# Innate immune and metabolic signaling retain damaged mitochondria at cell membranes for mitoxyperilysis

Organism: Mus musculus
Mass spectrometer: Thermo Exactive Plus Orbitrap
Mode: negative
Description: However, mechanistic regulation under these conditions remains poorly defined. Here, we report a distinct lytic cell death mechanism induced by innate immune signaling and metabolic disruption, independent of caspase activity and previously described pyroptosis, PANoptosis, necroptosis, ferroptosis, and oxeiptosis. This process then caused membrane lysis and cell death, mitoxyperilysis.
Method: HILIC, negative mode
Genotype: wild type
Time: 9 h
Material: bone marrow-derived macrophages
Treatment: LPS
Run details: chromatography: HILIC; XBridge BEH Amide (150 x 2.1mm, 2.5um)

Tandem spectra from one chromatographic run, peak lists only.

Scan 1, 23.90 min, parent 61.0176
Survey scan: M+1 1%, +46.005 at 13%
# +, ≤ 10 %
60.988,60.993
# +++, > 50 %
61.018

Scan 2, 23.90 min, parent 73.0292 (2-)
# +, ≤ 10 %
51.611,58.891,61.451,62.859,70.693,87.182
# +++, > 50 %
73.029

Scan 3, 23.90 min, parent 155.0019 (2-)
# +, ≤ 10 %
50.559,50.889,51.170,56.042,70.553,70.891,71.015,76.054,76.088,90.487,104.119,136.918,136.986
# ++, 10–50 %
59.013,78.959,84.045,111.082,113.061,128.036,136.154
# +++, > 50 %
96.970

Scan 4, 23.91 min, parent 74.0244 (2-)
# +, ≤ 10 %
53.783,57.201,61.087,64.303,67.636,76.929,79.740
# ++, 10–50 %
57.993,58.005
# +++, > 50 %
74.024

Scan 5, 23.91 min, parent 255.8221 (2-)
# +++, > 50 %
219.846

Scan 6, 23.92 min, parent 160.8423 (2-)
# +, ≤ 10 %
73.029
# +++, > 50 %
160.842

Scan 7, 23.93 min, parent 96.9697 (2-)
# ++, 10–50 %
96.970
# +++, > 50 %
78.959

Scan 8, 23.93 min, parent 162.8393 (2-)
# +, ≤ 10 %
119.050
# +++, > 50 %
162.839

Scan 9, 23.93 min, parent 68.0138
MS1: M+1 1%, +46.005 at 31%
# +, ≤ 10 %
65.998
# +++, > 50 %
50.003,68.014

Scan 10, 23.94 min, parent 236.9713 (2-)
# +, ≤ 10 %
78.959,133.968,177.958,194.982
# +++, > 50 %
59.013

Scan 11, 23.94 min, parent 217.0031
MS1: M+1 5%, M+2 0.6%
# +, ≤ 10 %
78.959,96.970,217.003
# ++, 10–50 %
174.993
# +++, > 50 %
59.013

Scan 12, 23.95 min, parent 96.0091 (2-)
# +, ≤ 10 %
51.821,59.225,62.940,67.030,67.282,69.009,71.181,72.648,75.900,93.685,100.142,108.467,109.096,109.541
# ++, 10–50 %
52.019,68.014,77.969,78.959,91.633
# +++, > 50 %
96.009

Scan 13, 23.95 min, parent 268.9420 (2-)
# +, ≤ 10 %
186.866,221.651
# ++, 10–50 %
164.931,182.942,184.921
# +++, > 50 %
166.911,208.921,226.932

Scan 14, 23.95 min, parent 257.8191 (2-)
# +++, > 50 %
219.846,221.843

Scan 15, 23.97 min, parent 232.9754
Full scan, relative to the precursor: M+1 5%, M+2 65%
# +, ≤ 10 %
188.986
# +++, > 50 %
59.013

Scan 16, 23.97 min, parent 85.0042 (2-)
# +, ≤ 10 %
51.115,55.036,57.993,58.335,71.444,72.700,78.347,78.671,82.297,100.372
# +++, > 50 %
85.004

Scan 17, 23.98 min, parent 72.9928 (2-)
# +, ≤ 10 %
50.606,50.748,52.067,53.803,55.911,58.103,58.652,61.965,66.591,70.444,74.587,74.590,74.962,75.721,83.259,86.077,89.787
# +++, > 50 %
72.993

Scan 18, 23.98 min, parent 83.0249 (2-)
# +, ≤ 10 %
54.544,55.302,56.295,57.331,57.951,59.468,65.014,66.021,66.959,68.001,70.733,71.428,71.720,81.034,89.840
# +++, > 50 %
83.025

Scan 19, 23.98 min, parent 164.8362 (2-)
# +, ≤ 10 %
93.034,118.899,121.029,144.756,149.575,149.845
# +++, > 50 %
164.836

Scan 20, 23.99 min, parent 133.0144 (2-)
# +, ≤ 10 %
72.993,89.024
# ++, 10–50 %
71.013,133.014
# +++, > 50 %
115.004

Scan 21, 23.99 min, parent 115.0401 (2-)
# +, ≤ 10 %
53.042,71.013,97.013,103.804,127.848,134.406
# ++, 10–50 %
59.013,73.040,97.030
# +++, > 50 %
71.050,115.040

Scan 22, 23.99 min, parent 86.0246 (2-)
# +, ≤ 10 %
51.587,52.435,53.861,57.993,58.559,59.213,63.009,73.287,76.313,78.683,90.268,102.472
# ++, 10–50 %
58.029
# +++, > 50 %
86.025

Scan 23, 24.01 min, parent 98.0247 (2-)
# +, ≤ 10 %
65.467,79.963,80.014,100.461,114.746
# +++, > 50 %
98.025

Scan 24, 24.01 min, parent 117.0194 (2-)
# +, ≤ 10 %
59.013
# ++, 10–50 %
99.009,117.019
# +++, > 50 %
73.029

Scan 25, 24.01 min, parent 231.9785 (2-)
# +, ≤ 10 %
187.989
# +++, > 50 %
59.013

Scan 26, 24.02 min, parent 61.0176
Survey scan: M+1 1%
# +, ≤ 10 %
60.988,60.993
# +++, > 50 %
61.018

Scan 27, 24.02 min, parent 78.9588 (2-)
# +++, > 50 %
78.959

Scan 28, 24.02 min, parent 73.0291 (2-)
# +, ≤ 10 %
52.659,53.066,53.090,55.149,59.849,77.525,80.861,83.617
# +++, > 50 %
73.029

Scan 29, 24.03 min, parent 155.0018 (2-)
# +, ≤ 10 %
53.738,54.924,55.744,73.029,74.024,83.188,84.045,85.211,86.592,95.306,111.045,111.082,115.188,128.036,136.918
# ++, 10–50 %
59.013,78.959,113.061,172.958
# +++, > 50 %
96.970

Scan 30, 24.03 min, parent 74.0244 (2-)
# +, ≤ 10 %
53.375,58.291,58.464,59.659,63.274,64.118,67.458,77.977,90.611
# ++, 10–50 %
57.993,58.005
# +++, > 50 %
74.024

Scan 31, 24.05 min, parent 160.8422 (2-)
# +, ≤ 10 %
73.029
# +++, > 50 %
160.842

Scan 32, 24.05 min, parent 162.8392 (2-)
# +, ≤ 10 %
119.050
# +++, > 50 %
162.839

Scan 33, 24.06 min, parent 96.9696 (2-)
# ++, 10–50 %
96.970
# +++, > 50 %
78.959

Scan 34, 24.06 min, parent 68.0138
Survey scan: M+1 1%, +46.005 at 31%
# +, ≤ 10 %
65.998
# +++, > 50 %
50.003,68.014

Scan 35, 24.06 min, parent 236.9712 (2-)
# +, ≤ 10 %
78.959,133.968,177.958,194.982
# +++, > 50 %
59.013

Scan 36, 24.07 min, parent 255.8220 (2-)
# +++, > 50 %
219.846

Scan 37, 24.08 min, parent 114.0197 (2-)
# +, ≤ 10 %
50.359,57.467,63.915,68.567,72.009,103.850,107.268,107.324,121.649,122.953,133.873,133.994
# ++, 10–50 %
52.019,72.993,114.020
# +++, > 50 %
96.009

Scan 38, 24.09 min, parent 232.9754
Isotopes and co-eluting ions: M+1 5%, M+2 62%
# +, ≤ 10 %
188.986
# +++, > 50 %
59.013

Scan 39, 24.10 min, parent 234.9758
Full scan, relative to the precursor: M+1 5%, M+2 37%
# +, ≤ 10 %
131.973,175.963
# +++, > 50 %
59.013

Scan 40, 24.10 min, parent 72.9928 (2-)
# +, ≤ 10 %
52.068,58.503,61.786,66.203,70.788,77.209,77.344,77.923,85.189
# +++, > 50 %
72.993
